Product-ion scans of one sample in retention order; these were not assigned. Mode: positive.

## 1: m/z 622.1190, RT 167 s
149.059 / 8
177.054 / 18
191.070 / 21
195.066 / 11
203.972 / 5
209.081 / 100
209.960 / 9
215.971 / 9
233.981 / 9
234.991 / 7
235.978 / 12
263.972 / 15
275.992 / 42
277.001 / 25
307.998 / 34
378.025 / 9
396.035 / 9
410.027 / 27

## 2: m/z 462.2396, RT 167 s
97.029 / 55
126.025 / 8
127.032 / 34
171.022 / 7
173.132 / 5
185.098 / 100
186.106 / 80
201.127 / 77
219.138 / 14
229.122 / 23
230.096 / 100
231.139 / 5
247.133 / 42
249.148 / 18
265.107 / 5
265.144 / 5
267.159 / 9
418.253 / 11

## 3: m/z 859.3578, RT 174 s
149.096 / 3
163.148 / 4
191.143 / 6
203.051 / 2
209.153 / 11
217.047 / 4
428.124 / 4
429.136 / 100
453.208 / 25
454.212 / 4
455.220 / 5
672.185 / 2

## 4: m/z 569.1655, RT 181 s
85.029 / 6
165.091 / 5
210.156 / 5
211.096 / 7
212.100 / 7
217.047 / 12
251.104 / 9
253.120 / 38
269.115 / 6
270.122 / 52
271.130 / 100
327.119 / 65
341.135 / 46
357.131 / 72
415.172 / 24
431.167 / 46
433.183 / 11
481.151 / 18

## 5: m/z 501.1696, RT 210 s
85.029 / 3
169.023 / 4
199.148 / 2
211.034 / 4
217.159 / 4
235.169 / 7
241.045 / 11
243.060 / 4
253.180 / 3
255.060 / 14
273.071 / 100

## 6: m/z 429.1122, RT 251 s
119.086 / 5
131.049 / 9
159.044 / 51
175.039 / 10
189.055 / 14
190.063 / 18
191.034 / 8
191.070 / 100
193.049 / 9
205.050 / 17
207.065 / 10
263.070 / 5
291.066 / 6
319.061 / 8
351.086 / 12
365.103 / 6
379.081 / 10
411.106 / 27

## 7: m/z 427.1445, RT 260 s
105.070 / 7
133.065 / 18
147.044 / 10
161.024 / 11
161.060 / 100
175.039 / 22
189.018 / 6
189.054 / 27
191.071 / 6
193.050 / 26
193.086 / 8
203.067 / 23
205.049 / 11
207.029 / 6
207.065 / 28
221.048 / 10
221.081 / 71
427.142 / 11

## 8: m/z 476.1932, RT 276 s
147.044 / 9
165.055 / 3
175.039 / 29
193.050 / 26
207.065 / 100
363.087 / 3

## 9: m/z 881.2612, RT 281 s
198.029 / 3
199.037 / 3
213.052 / 3
217.083 / 5
229.047 / 100
231.062 / 3
245.078 / 15
247.058 / 2
391.115 / 23
395.145 / 3
419.109 / 7
423.141 / 6
435.105 / 2
437.120 / 11
451.136 / 29
469.148 / 25

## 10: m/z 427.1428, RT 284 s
119.086 / 3
131.049 / 6
133.028 / 3
159.044 / 45
161.023 / 14
175.039 / 5
190.063 / 8
191.070 / 100
193.049 / 15
205.049 / 14
207.065 / 5
289.049 / 4
317.045 / 4
335.093 / 4
363.087 / 5
367.081 / 4
377.065 / 3
427.139 / 25

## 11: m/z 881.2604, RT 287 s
197.021 / 20
198.028 / 7
199.037 / 7
229.047 / 100
231.062 / 13
373.069 / 10
377.100 / 3
391.113 / 7
405.094 / 17
407.112 / 3
419.111 / 3
423.142 / 3
435.103 / 12
437.120 / 49
451.136 / 20
469.148 / 31

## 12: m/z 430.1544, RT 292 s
147.044 / 17
159.044 / 23
160.047 / 19
175.039 / 34
189.054 / 18
190.060 / 23
191.070 / 65
192.074 / 55
193.050 / 28
207.065 / 100
221.081 / 16
222.083 / 17
335.093 / 9
337.107 / 9
363.086 / 11
366.105 / 21
381.097 / 8
398.131 / 24

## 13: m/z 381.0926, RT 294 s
175.039 / 5
177.055 / 5
191.085 / 6
202.061 / 10
205.049 / 6
219.080 / 8
247.075 / 18
275.070 / 40
303.065 / 100
307.097 / 12
309.111 / 7
321.076 / 9
331.060 / 29
335.091 / 14
353.100 / 4
353.137 / 20
363.086 / 67
381.092 / 8

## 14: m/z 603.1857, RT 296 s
91.055 / 2
119.086 / 3
131.049 / 6
147.044 / 2
159.044 / 52
173.024 / 2
175.039 / 7
189.054 / 9
191.070 / 100
193.050 / 4
205.050 / 2
207.066 / 4
259.075 / 3
287.068 / 3
291.100 / 2
303.066 / 3
317.082 / 3
603.186 / 43

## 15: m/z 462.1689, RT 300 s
133.065 / 2
147.044 / 11
161.060 / 3
165.054 / 3
175.039 / 28
193.049 / 25
207.065 / 100
265.086 / 3
293.081 / 3
297.112 / 4
325.107 / 4
353.102 / 7
363.086 / 3
385.128 / 2

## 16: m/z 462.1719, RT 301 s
133.065 / 3
147.044 / 10
161.060 / 3
165.055 / 3
175.039 / 28
193.049 / 25
207.065 / 100
265.085 / 3
293.080 / 4
297.111 / 4
325.107 / 6
353.102 / 9
363.087 / 3
385.127 / 3

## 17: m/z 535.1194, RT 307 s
229.048 / 3
261.074 / 5
379.153 / 9
391.115 / 9
423.140 / 12
435.105 / 15
467.131 / 100

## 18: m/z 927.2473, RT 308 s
316.737 / 5
451.137 / 11
459.009 / 6
467.128 / 7
483.104 / 100
483.168 / 10
552.834 / 6
587.292 / 5
823.102 / 5

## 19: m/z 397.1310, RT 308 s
119.086 / 3
131.049 / 6
159.044 / 40
175.039 / 5
189.054 / 46
190.062 / 8
191.070 / 100
207.065 / 3
277.085 / 5
305.044 / 3
305.079 / 3
319.096 / 3
337.070 / 9
337.107 / 2
365.064 / 17
365.103 / 11
379.313 / 2
397.131 / 5

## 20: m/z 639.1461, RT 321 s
227.031 / 64
228.039 / 98
229.047 / 100
433.088 / 10

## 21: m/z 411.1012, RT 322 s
119.086 / 3
121.065 / 4
131.049 / 4
159.044 / 35
173.023 / 4
187.039 / 6
189.055 / 62
191.035 / 6
191.070 / 100
203.070 / 3
205.049 / 32
206.058 / 6
207.065 / 4
219.064 / 6
291.065 / 3
319.060 / 4
351.086 / 3
379.082 / 4

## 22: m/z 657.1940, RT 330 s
97.901 / 6
110.897 / 6
132.836 / 7
133.939 / 6
165.998 / 7
197.020 / 21
198.028 / 7
213.052 / 42
217.083 / 45
229.046 / 38
245.078 / 100
387.088 / 7
416.156 / 8
419.112 / 14
423.142 / 13
451.135 / 21
593.140 / 29
657.192 / 49

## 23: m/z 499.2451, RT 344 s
90.977 / 6
92.020 / 6
111.090 / 5
226.951 / 10
236.149 / 49
237.153 / 32
269.115 / 6
421.940 / 7
441.903 / 6
455.253 / 12
471.247 / 11
481.241 / 7
481.371 / 17
499.245 / 100

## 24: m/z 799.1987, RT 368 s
191.972 / 4
227.031 / 11
228.039 / 20
229.048 / 18
352.951 / 5
389.099 / 100
777.473 / 5

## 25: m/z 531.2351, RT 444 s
90.978 / 3
241.120 / 17
255.099 / 100
255.980 / 4
269.079 / 30
269.115 / 8
271.131 / 4
284.102 / 7
285.108 / 5
493.770 / 3

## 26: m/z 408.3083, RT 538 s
81.019 / 84
94.027 / 28
108.043 / 10
122.058 / 8
136.074 / 10
150.090 / 16
164.104 / 17
178.121 / 14
192.137 / 12
206.152 / 14
221.175 / 22
236.163 / 7
248.163 / 10
250.178 / 100
250.203 / 5
266.173 / 28
310.117 / 4
347.404 / 4

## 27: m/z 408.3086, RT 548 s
81.019 / 95
94.027 / 33
108.043 / 12
136.074 / 8
150.090 / 16
152.117 / 5
164.105 / 25
178.120 / 28
192.136 / 14
200.955 / 6
206.152 / 17
221.176 / 22
250.178 / 100
266.174 / 23
310.085 / 9
310.118 / 7

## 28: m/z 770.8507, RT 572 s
90.977 / 52
93.063 / 3
158.964 / 64
226.951 / 100
226.972 / 6
310.111 / 3
310.142 / 3
362.925 / 17
430.915 / 8
638.556 / 3

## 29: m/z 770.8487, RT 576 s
90.977 / 48
158.964 / 65
191.964 / 2
226.928 / 5
226.951 / 100
362.926 / 18
411.451 / 3
430.911 / 4
533.806 / 3
611.171 / 2
674.973 / 2

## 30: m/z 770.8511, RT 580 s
90.977 / 48
158.964 / 53
226.951 / 100
294.939 / 3
310.110 / 2
362.926 / 15
408.454 / 2
430.913 / 6

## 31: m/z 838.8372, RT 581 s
90.977 / 45
158.964 / 58
226.951 / 100
294.939 / 4
321.216 / 2
362.926 / 19
430.913 / 11
526.294 / 2
711.406 / 2

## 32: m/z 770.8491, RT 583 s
90.977 / 48
158.964 / 66
226.951 / 100
294.940 / 2
362.927 / 13
397.237 / 2
430.914 / 7
497.101 / 2

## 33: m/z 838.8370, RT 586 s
90.977 / 39
158.964 / 60
226.951 / 100
310.116 / 2
362.925 / 16
430.915 / 12

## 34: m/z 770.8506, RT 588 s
90.977 / 51
158.964 / 73
226.951 / 100
294.940 / 3
362.926 / 16
430.913 / 4

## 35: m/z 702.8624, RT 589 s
90.977 / 42
158.964 / 60
226.951 / 100
294.938 / 2
362.926 / 12
430.912 / 3

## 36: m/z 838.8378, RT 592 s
90.977 / 46
158.964 / 60
226.951 / 100
294.939 / 5
362.927 / 18
430.912 / 10

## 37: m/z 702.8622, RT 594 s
90.977 / 47
158.964 / 63
226.951 / 100
294.940 / 3
362.926 / 14
430.912 / 3

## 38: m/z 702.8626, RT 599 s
90.977 / 47
158.964 / 60
226.951 / 100
294.938 / 3
362.926 / 14
430.912 / 2

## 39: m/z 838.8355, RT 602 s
90.977 / 42
158.964 / 55
226.951 / 100
362.925 / 19
430.912 / 11

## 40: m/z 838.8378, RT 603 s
90.977 / 45
158.964 / 57
226.951 / 100
294.938 / 3
362.926 / 23
430.914 / 12

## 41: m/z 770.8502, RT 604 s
90.977 / 52
158.964 / 59
226.951 / 100
294.939 / 3
362.927 / 14
430.912 / 4

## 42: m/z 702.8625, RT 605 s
90.977 / 49
158.964 / 62
226.951 / 100
294.938 / 3
362.926 / 14
430.913 / 3

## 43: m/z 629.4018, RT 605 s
77.944 / 3
91.058 / 8
102.094 / 4
184.948 / 4
223.064 / 6
224.063 / 6
225.043 / 6
226.044 / 5
266.147 / 4
285.010 / 8
286.010 / 9
299.061 / 6
353.061 / 4
355.068 / 12
356.071 / 16
554.385 / 4
629.401 / 100

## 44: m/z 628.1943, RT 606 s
91.058 / 37
114.074 / 4
149.045 / 11
167.055 / 9
223.063 / 51
225.043 / 34
227.022 / 9
268.978 / 17
281.050 / 12
283.030 / 5
285.009 / 66
299.061 / 43
341.018 / 5
355.069 / 100
359.028 / 21
371.101 / 21
373.082 / 4
429.088 / 8

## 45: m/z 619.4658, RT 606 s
116.980 / 5
194.900 / 5
266.175 / 7
283.263 / 69
335.193 / 33
354.300 / 17
577.685 / 7
619.466 / 100

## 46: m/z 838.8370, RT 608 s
90.977 / 41
158.964 / 60
226.951 / 100
294.938 / 3
362.926 / 19
430.914 / 9

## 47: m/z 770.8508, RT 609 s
90.977 / 47
158.964 / 64
226.951 / 100
294.939 / 3
362.926 / 11
430.914 / 5

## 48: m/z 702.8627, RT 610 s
90.977 / 49
158.964 / 65
226.951 / 100
294.939 / 3
362.926 / 12

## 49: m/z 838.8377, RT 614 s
90.977 / 42
158.964 / 64
226.951 / 100
294.938 / 4
362.926 / 18
430.914 / 11
459.893 / 2
549.319 / 2

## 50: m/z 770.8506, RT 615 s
90.977 / 43
158.964 / 57
226.951 / 100
294.938 / 3
362.926 / 14
430.913 / 5

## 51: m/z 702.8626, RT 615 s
90.977 / 45
158.964 / 62
226.951 / 100
294.938 / 2
362.926 / 12
430.915 / 4

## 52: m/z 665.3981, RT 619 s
90.977 / 23
92.033 / 2
102.872 / 3
107.044 / 3
121.071 / 3
259.206 / 2
296.749 / 3
383.211 / 3
523.032 / 3
597.412 / 100
619.395 / 19

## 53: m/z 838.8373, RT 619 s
90.977 / 43
158.964 / 61
226.951 / 100
294.938 / 2
362.926 / 21
430.914 / 12

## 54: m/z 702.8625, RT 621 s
90.977 / 47
158.964 / 59
226.951 / 100
294.939 / 3
362.926 / 12

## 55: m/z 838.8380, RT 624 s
90.977 / 38
158.964 / 61
226.951 / 100
294.938 / 4
362.927 / 18
430.913 / 10
667.635 / 2

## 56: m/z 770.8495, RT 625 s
90.977 / 45
158.964 / 53
226.951 / 100
362.926 / 14
430.913 / 6

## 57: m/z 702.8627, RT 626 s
90.977 / 50
158.964 / 59
226.951 / 100
294.938 / 4
362.926 / 12
430.912 / 2

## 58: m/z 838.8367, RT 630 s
90.977 / 37
158.964 / 58
226.951 / 100
236.776 / 2
294.938 / 4
362.925 / 19
391.652 / 2
395.136 / 2
424.087 / 2
430.914 / 11
430.973 / 2
534.283 / 2
584.066 / 2
682.753 / 3

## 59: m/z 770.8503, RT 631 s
90.977 / 53
158.964 / 58
226.951 / 100
294.938 / 3
362.926 / 11
430.913 / 6

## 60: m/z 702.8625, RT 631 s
90.977 / 49
158.964 / 65
226.951 / 100
294.939 / 3
362.926 / 14
430.914 / 3

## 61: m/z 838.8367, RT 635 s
90.977 / 44
158.964 / 61
174.027 / 2
194.031 / 3
226.951 / 100
294.938 / 3
310.086 / 2
353.273 / 3
362.926 / 19
430.913 / 12
595.503 / 2

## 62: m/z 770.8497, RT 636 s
90.977 / 50
91.946 / 3
158.964 / 62
226.951 / 100
362.927 / 15
430.915 / 7

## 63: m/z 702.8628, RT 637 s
90.977 / 42
158.964 / 58
226.951 / 100
294.940 / 3
362.926 / 13
430.914 / 3

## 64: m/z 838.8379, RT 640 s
90.977 / 52
158.964 / 60
226.951 / 100
260.779 / 3
294.940 / 4
362.926 / 22
379.724 / 3
380.861 / 3
387.287 / 3
430.915 / 9

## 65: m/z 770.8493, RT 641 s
90.977 / 48
158.964 / 63
226.951 / 100
294.939 / 3
362.925 / 12
430.915 / 6

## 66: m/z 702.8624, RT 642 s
90.977 / 53
158.964 / 67
226.951 / 100
294.940 / 2
362.925 / 17
430.913 / 2

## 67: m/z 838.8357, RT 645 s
90.977 / 48
96.874 / 3
158.964 / 65
178.120 / 3
193.093 / 3
226.951 / 100
241.882 / 3
294.940 / 5
338.934 / 3
362.926 / 20
409.009 / 3
430.912 / 12
466.977 / 3

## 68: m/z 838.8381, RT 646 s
90.977 / 46
134.129 / 3
147.970 / 2
158.964 / 59
226.951 / 100
310.097 / 3
362.925 / 20
430.912 / 9

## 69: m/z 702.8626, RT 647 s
90.977 / 47
158.964 / 59
226.951 / 100
362.926 / 12
430.914 / 3

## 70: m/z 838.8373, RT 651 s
90.977 / 42
91.946 / 4
158.964 / 62
177.018 / 3
226.951 / 100
239.141 / 3
290.088 / 3
362.927 / 16
430.914 / 9
562.745 / 3
609.625 / 3
648.499 / 3
802.376 / 3

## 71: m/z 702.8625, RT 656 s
90.977 / 51
158.964 / 63
226.951 / 100
294.939 / 3
362.926 / 13
430.910 / 3
680.262 / 2

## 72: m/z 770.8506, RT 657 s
90.977 / 53
95.885 / 3
122.900 / 3
158.964 / 57
184.977 / 3
226.951 / 100
362.926 / 12
430.915 / 6

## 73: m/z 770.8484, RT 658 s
90.977 / 49
158.964 / 59
226.951 / 100
362.927 / 12
430.913 / 7
550.726 / 3

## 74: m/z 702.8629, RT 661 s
90.977 / 52
158.964 / 61
226.951 / 100
294.938 / 3
310.124 / 2
362.925 / 18
430.913 / 2
508.205 / 2

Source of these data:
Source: Stachytarpheta cayennensis
Mass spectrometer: Q Exactive
Preparation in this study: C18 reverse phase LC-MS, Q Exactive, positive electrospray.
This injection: latitude and longitude as deposited: 21.63 N, 158.05 W; material: plant; method: C18 reverse phase, positive mode, Q Exactive; extract: methanol-water (4:1)
Data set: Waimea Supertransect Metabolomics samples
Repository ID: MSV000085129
